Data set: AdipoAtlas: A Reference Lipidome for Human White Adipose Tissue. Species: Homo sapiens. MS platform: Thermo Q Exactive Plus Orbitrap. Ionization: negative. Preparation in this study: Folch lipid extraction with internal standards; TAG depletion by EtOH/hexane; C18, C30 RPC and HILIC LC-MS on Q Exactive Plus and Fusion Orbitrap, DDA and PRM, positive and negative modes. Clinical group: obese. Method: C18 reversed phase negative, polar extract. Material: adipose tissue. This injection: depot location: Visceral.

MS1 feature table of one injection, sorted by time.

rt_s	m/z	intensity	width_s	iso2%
1308	652.624	7.4e4	8	-
1308	692.656	5.7e4	7	-
1308	1134.815	3.8e4	10	-
1311	720.650	4.7e4	12	-
1312	191.946	5.0e4	157	-
1315	160.976	1.9e5	4	-
1316	138.860	1.5e5	252	-
1317	1075.789	7.4e4	19	-
1317	136.862	2.4e5	197	-
1319	1076.793	5.5e4	15	-
1321	530.867	5.4e4	104	-
1321	762.622	5.3e4	11	-
1321	628.873	3.9e4	52	-
1322	684.606	6.3e5	9	33
1322	711.625	2.5e5	10	-
1322	160.976	1.8e5	7	-
1322	526.866	7.6e4	120	-
1322	808.612	6.8e4	9	-
1322	974.742	3.7e4	20	-
1322	370.886	5.5e4	104	-
1322	560.886	4.4e4	87	-
1324	873.706	5.1e4	23	-
1324	424.911	4.9e4	92	-
1324	712.838	4.0e4	66	-
1324	446.905	5.4e5	210	-
1324	115.920	3.8e5	103	-
1324	582.880	3.7e5	121	-
1324	984.771	1.2e5	20	18
1324	265.875	6.8e4	160	-
1324	394.892	4.6e4	74	-
1324	312.875	4.4e4	50	-
1324	438.874	4.3e4	80	-
1324	720.632	4.3e4	11	-
1328	216.937	5.3e4	17	-
1328	662.842	4.3e4	110	-
1329	508.876	7.9e4	84	-
1330	160.976	1.6e5	5	-
1330	504.864	1.3e5	120	-
1330	436.877	1.2e5	126	-
1334	390.891	1.1e5	123	-
1334	302.899	3.7e4	80	-
1335	160.935	4.4e4	85	-
1335	232.763	4.0e4	75	-
1336	515.896	5.4e4	98	-
1336	230.766	3.7e4	23	-
1336	181.976	4.2e4	46	-
1338	447.909	4.9e4	122	-
1338	462.879	4.4e4	76	-
1339	696.651	4.2e4	9	-
1342	998.787	1.9e5	11	18
1342	776.638	8.1e4	9	-
1342	988.756	4.1e4	9	-
1342	244.888	4.0e4	106	-
1343	300.902	8.8e4	187	-
1344	711.660	5.4e4	10	-
1346	662.643	3.7e4	10	-
1346	698.622	8.6e5	9	30
1346	725.641	3.1e5	10	14
1346	822.628	8.0e4	8	-
1346	594.854	5.9e4	107	-
1346	734.647	5.5e4	10	-
1346	854.830	5.4e4	82	-
1346	777.641	3.8e4	10	-
1346	808.833	3.6e4	22	-
1348	776.813	4.5e4	40	-
1351	112.987	5.6e4	6	-
1351	380.863	3.6e4	112	-
1352	137.035	7.5e4	474	-
1353	514.893	5.0e5	127	-
1353	680.656	3.7e4	10	-
1354	160.976	1.8e5	49	-
1354	205.014	5.6e4	56	-
1354	492.898	4.2e4	99	-
1354	156.981	4.0e4	58	-
1354	216.937	6.2e4	59	-
1355	116.921	6.3e4	110	-
1356	566.903	1.4e5	116	-
1356	112.983	5.2e4	6	-
1356	583.884	5.0e4	76	-
1356	395.908	3.5e4	72	-
1357	101.934	5.0e4	84	-
1358	650.868	2.4e5	118	-
1358	354.909	4.4e4	105	-
1358	598.854	5.3e4	100	-
1358	506.861	4.8e4	85	-
1359	333.938	1.3e5	122	-
1359	574.848	3.9e4	91	-
1359	158.975	6.0e5	59	-
1359	146.966	9.7e4	112	-
1359	352.912	9.2e4	121	-
1359	265.950	8.0e4	116	-
1359	432.865	7.3e4	96	-
1359	522.914	5.1e4	95	-
1359	239.059	4.1e4	7	-
1359	322.893	3.5e4	100	-
1360	1012.802	9.1e4	10	-
1362	159.975	8.1e4	120	-
1363	1013.806	5.6e4	13	-
1363	136.872	3.9e4	50	-
1364	572.851	1.1e5	115	-
1364	594.842	5.7e4	86	-
1365	722.666	3.5e4	8	-
1366	638.824	3.7e4	65	-
1368	129.976	3.4e5	234	-
1368	364.877	8.1e4	75	-
1368	230.900	4.9e4	99	-
1368	420.899	4.6e4	74	-
1368	323.909	4.5e4	94	-
1368	651.871	3.9e4	81	-
1369	725.875	3.7e4	40	-
1373	226.963	5.5e4	64	-
1374	458.879	1.0e5	122	-
1374	119.947	8.3e4	147	-
1374	526.855	5.8e4	93	-
1374	284.924	4.9e4	122	-
1375	458.868	5.2e4	85	-
1376	588.897	8.6e5	116	-
1376	536.884	1.6e5	121	-
1376	170.944	1.2e5	148	-
1376	500.852	8.9e4	87	-
1376	228.902	7.6e4	126	-
1376	488.886	3.9e4	69	-
1377	296.890	1.2e5	144	-
1377	570.836	4.9e4	67	-
1377	115.920	4.2e5	82	-
1377	512.878	1.4e5	96	-
1377	298.887	7.7e4	109	-
1377	527.871	4.0e4	37	-
1378	374.906	4.4e5	147	-
1378	100.933	3.2e5	118	-
1378	580.865	1.1e5	99	-
1378	672.858	8.6e4	96	-
1378	390.880	4.2e4	17	-
1378	666.841	4.2e4	37	-
1378	568.840	8.0e4	69	-
1378	1026.818	6.0e4	10	-
1378	443.897	3.9e4	78	-
1379	181.976	4.3e4	6	-
1381	634.890	8.7e4	98	-
1381	648.852	6.1e4	82	-
1381	724.872	2.6e5	95	-
1381	714.843	1.3e5	95	-
1381	792.859	1.3e5	94	-
1381	401.925	9.7e4	121	-
1381	786.842	8.9e4	104	-
1381	640.838	7.8e4	117	-
1381	537.900	7.2e4	96	-
1381	605.887	5.6e4	90	-
1381	740.846	5.5e4	76	-
1381	928.834	4.6e4	44	-
1381	716.839	4.3e4	42	-
1381	662.829	4.0e4	73	-
1381	1027.822	3.8e4	12	-
1382	656.885	4.2e5	98	-
1382	718.855	1.5e5	113	-
1382	498.915	1.4e5	149	-
1382	556.873	3.9e4	98	-
1383	205.014	6.3e4	19	-
1383	434.862	5.0e4	99	-
1383	496.948	3.5e4	124	-
1383	860.846	7.5e4	86	-
1383	702.877	4.6e4	93	-
1386	428.961	4.0e4	103	-
1386	181.976	3.8e4	7	-
1386	784.827	3.7e4	9	-
1386	578.868	3.1e5	103	-
1386	444.890	1.5e5	134	-
1386	604.871	1.3e5	105	-
1387	708.826	5.8e4	106	-
1389	117.055	4.2e4	134	-
1389	112.999	3.9e4	34	-
1390	160.976	1.8e5	3	-
1392	589.901	1.0e5	100	-
1392	848.770	5.0e4	9	-
1397	134.865	9.7e5	74	-
1397	186.981	5.6e4	303	-
1400	165.979	2.3e5	158	-
1400	502.849	5.3e4	95	-
1400	511.884	4.2e4	79	-
1400	181.976	4.1e4	5	-
1401	216.937	5.3e4	5	-
1401	782.830	8.1e4	87	-
1402	376.903	1.5e5	147	-
1403	521.913	1.2e5	125	-
1403	469.912	9.2e4	114	-
1403	636.827	5.9e4	68	-
1403	850.818	5.0e4	54	-
1404	442.893	4.5e5	143	-
1404	510.881	4.1e5	116	-
1404	646.856	2.0e5	96	-
1404	590.902	4.1e4	74	-
1405	307.922	4.1e4	98	-
1406	657.888	5.8e4	78	-
1406	366.874	5.3e4	102	-
1406	704.814	4.0e4	82	-
1406	1309.916	3.8e4	20	-
1407	216.937	5.1e4	23	-
1411	137.024	9.4e4	395	-
1411	1324.935	4.0e4	23	-
1414	181.976	4.4e4	6	-
